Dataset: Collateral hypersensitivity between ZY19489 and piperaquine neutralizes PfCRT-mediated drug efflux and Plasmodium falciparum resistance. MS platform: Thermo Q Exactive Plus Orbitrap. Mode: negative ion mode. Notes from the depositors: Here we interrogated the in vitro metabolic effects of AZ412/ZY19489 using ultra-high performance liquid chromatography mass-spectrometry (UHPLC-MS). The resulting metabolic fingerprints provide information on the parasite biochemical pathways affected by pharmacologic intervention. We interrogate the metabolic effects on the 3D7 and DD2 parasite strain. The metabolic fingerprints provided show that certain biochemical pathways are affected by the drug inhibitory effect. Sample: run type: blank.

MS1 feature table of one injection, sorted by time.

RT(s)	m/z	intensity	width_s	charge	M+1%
1185	386.256	2.2e5	18	-	-
1185	571.210	9.9e4	3	-	-
1185	420.325	9.2e4	6	-	-
1185	421.242	9.2e4	3	-	-
1185	455.267	8.8e4	3	-	-
1185	362.246	8.3e4	6	-	-
1185	579.195	7.6e4	3	-	-
1185	306.185	6.6e4	9	-	-
1185	666.461	5.9e4	2	-	-
1185	319.188	5.8e4	3	-	-
1185	365.198	5.5e4	2	-	-
1185	318.167	5.3e4	2	-	-
1185	341.209	5.2e4	13	-	-
1185	419.233	5.1e4	4	-	-
1185	256.237	4.8e4	7	-	-
1185	317.246	4.6e4	3	-	-
1185	313.214	3.0e5	16	-	-
1185	441.251	1.2e5	5	-	-
1185	406.262	9.8e4	19	-	-
1185	376.233	9.4e4	6	-	-
1185	307.204	8.8e4	9	-	-
1185	347.218	7.2e4	3	-	-
1185	326.254	5.9e4	8	-	-
1185	507.345	5.8e4	4	-	-
1185	366.249	5.7e4	9	-	-
1185	457.366	5.3e4	10	-	-
1185	449.175	4.9e4	3	-	-
1185	411.324	4.5e4	11	-	-
1185	497.397	4.4e4	4	-	-
1186	607.507	1.6e5	5	1	40
1186	320.182	9.6e4	6	-	-
1186	521.361	9.2e4	6	-	-
1186	805.597	9.1e4	4	-	-
1186	458.241	6.3e4	3	-	-
1186	283.203	6.0e4	11	-	-
1187	318.185	3.1e5	6	-	-
1187	291.161	2.1e5	5	-	-
1187	350.283	9.8e4	7	-	-
1187	285.227	8.8e4	6	-	-
1187	377.246	7.7e4	71	-	-
1187	250.201	6.8e4	3	-	-
1187	542.481	6.1e4	3	-	-
1187	692.560	5.6e4	3	-	-
1187	419.257	5.6e4	13	-	-
1187	398.236	5.1e4	3	-	-
1187	609.523	3.6e5	5	1	38
1187	595.507	1.1e5	4	-	-
1187	373.228	9.2e4	5	-	-
1187	680.597	7.1e4	3	-	-
1187	368.257	4.9e4	3	-	-
1187	315.202	4.6e4	4	-	-
1188	277.145	3.7e5	5	1	21
1188	408.311	3.6e5	6	1	23
1188	290.177	2.9e5	7	1	20
1188	740.513	1.9e5	6	1	47
1188	611.539	1.4e5	4	-	-
1188	597.523	1.2e5	5	-	-
1188	356.318	9.3e4	13	-	-
1188	649.555	8.7e4	3	-	-
1188	647.539	8.1e4	2	-	-
1188	255.197	7.5e4	10	-	-
1188	636.534	7.3e4	3	-	-
1188	386.329	7.2e4	5	-	-
1188	485.434	6.8e4	5	-	-
1188	675.604	6.7e4	3	-	-
1188	555.476	6.5e4	3	-	-
1188	358.217	6.2e4	13	-	-
1188	333.220	6.0e4	10	-	-
1188	440.322	5.9e4	10	-	-
1188	445.321	5.8e4	3	-	-
1188	593.528	5.6e4	3	-	-
1188	311.188	5.4e4	2	-	-
1188	463.283	5.2e4	11	-	-
1188	515.369	3.6e5	5	1	23
1188	653.622	3.4e5	4	1	44
1188	403.275	3.4e5	5	1	21
1188	542.368	2.2e5	5	-	-
1188	492.407	1.7e5	14	1	30
1188	346.204	1.6e5	5	-	-
1188	514.373	1.6e5	5	-	-
1188	430.339	1.1e5	5	-	-
1188	463.338	8.9e4	3	-	-
1188	446.348	8.4e4	6	-	-
1188	640.566	8.0e4	3	-	-
1188	290.213	7.4e4	11	-	-
1188	627.534	7.1e4	2	-	-
1188	430.294	6.6e4	4	-	-
1188	311.207	6.4e4	7	-	-
1188	460.325	5.9e4	3	-	-
1188	361.244	5.8e4	2	-	-
1188	269.188	5.6e4	3	-	-
1188	389.319	5.4e4	3	-	-
1189	543.364	3.4e5	5	1	28
1189	427.319	3.0e5	6	1	27
1189	265.182	2.2e5	6	-	-
1189	626.550	1.1e5	5	-	-
1189	329.209	1.1e5	5	-	-
1189	334.204	8.3e4	69	-	-
1189	374.276	8.2e4	7	-	-
1189	340.233	6.6e4	5	-	-
1189	478.301	6.5e4	3	-	-
1189	486.306	2.8e5	5	-	-
1189	372.277	2.1e5	5	-	-
1189	285.219	2.0e5	10	-	-
1189	351.225	1.2e5	5	-	-
1189	662.586	9.9e4	5	-	-
1189	393.241	5.6e4	17	-	-
1189	268.156	4.4e4	3	-	-
1190	342.266	1.4e5	7	-	-
1190	457.292	9.8e4	4	-	-
1190	309.256	8.9e4	6	-	-
1190	375.251	8.1e4	9	-	-
1190	481.349	7.8e4	10	-	-
1190	413.275	7.2e4	9	-	-
1190	321.196	7.2e4	9	-	-
1190	320.188	6.4e4	18	-	-
1190	626.430	6.3e4	2	-	-
1190	251.166	5.7e4	3	-	-
1190	361.251	5.5e4	7	-	-
1190	388.228	5.3e4	8	-	-
1190	417.254	5.2e4	4	-	-
1191	557.492	3.7e5	5	1	34
1191	314.235	3.2e5	6	1	18
1191	579.474	1.0e5	3	-	-
1191	608.539	8.0e4	3	-	-
1191	551.408	6.4e4	5	-	-
1191	525.392	3.3e5	5	1	30
1191	530.419	2.2e5	5	1	33
1191	544.435	1.6e5	5	-	-
1191	515.408	1.5e5	7	-	-
1191	497.398	1.1e5	11	-	-
1191	540.403	1.1e5	5	-	-
1191	499.377	1.0e5	5	-	-
1191	554.419	9.7e4	4	-	-
1191	364.194	9.2e4	4	-	-
1191	481.366	7.4e4	4	-	-
1191	545.381	7.4e4	5	-	-
1191	516.403	6.6e4	3	-	-
1191	540.440	6.6e4	5	-	-
1191	694.577	5.9e4	6	-	-
1192	281.224	3.9e5	6	1	18
1192	317.201	3.2e5	5	1	17
1192	514.424	3.1e5	4	1	27
1192	350.218	3.0e5	5	-	-
1192	485.398	2.3e5	4	1	30
1192	503.408	2.1e5	4	-	-
1192	501.393	1.5e5	5	-	-
1192	373.236	1.4e5	16	-	-
1192	582.451	1.3e5	7	-	-
1192	583.435	1.3e5	5	-	-
1192	531.403	1.1e5	6	-	-
1192	553.424	9.3e4	6	-	-
1192	581.419	9.2e4	6	-	-
1192	600.461	8.8e4	4	-	-
1192	510.393	8.5e4	4	-	-
1192	628.566	7.8e4	4	-	-
1192	376.214	7.7e4	17	-	-
1192	319.217	7.6e4	5	-	-
1192	449.175	7.3e4	3	-	-
1192	406.205	7.3e4	4	-	-
1192	544.398	7.2e4	3	-	-
1192	363.198	6.2e4	2	-	-
1192	301.214	6.0e4	7	-	-
1192	579.404	5.7e4	3	-	-
1192	334.181	5.4e4	6	-	-
1192	291.198	4.3e5	5	1	14
1192	513.392	3.8e5	6	1	31
1192	483.343	3.6e5	4	1	26
1192	334.209	3.4e5	6	-	-
1192	511.377	2.6e5	5	1	26
1192	389.304	1.7e5	5	-	-
1192	349.221	1.7e5	5	-	-
1192	596.466	1.6e5	5	1	36
1192	459.346	1.6e5	5	-	-
1192	584.466	1.4e5	5	-	-
1192	390.267	1.2e5	8	-	-
1192	529.387	1.1e5	5	-	-
1192	542.419	1.0e5	3	-	-
1192	480.382	8.4e4	3	-	-
1192	624.462	8.1e4	3	-	-
1192	556.435	8.1e4	5	-	-
1192	562.453	7.2e4	3	-	-
1192	405.209	7.1e4	3	-	-
1192	457.330	7.0e4	5	-	-
1192	508.377	6.9e4	4	-	-
1192	443.350	6.8e4	7	-	-
1192	496.413	6.2e4	16	-	-
1192	495.382	5.7e4	5	-	-
1192	408.201	5.7e4	3	-	-
1192	370.172	5.7e4	2	-	-
1192	568.472	5.5e4	3	-	-
1192	596.430	5.4e4	3	-	-
1192	428.124	5.3e4	2	-	-
1192	473.361	5.0e4	4	-	-
1192	594.451	4.8e4	3	-	-
1193	401.259	2.8e5	6	1	19
1193	510.429	1.2e5	3	-	-
1193	598.446	1.0e5	5	-	-
1193	390.230	9.1e4	27	-	-
1193	494.398	7.0e4	6	-	-
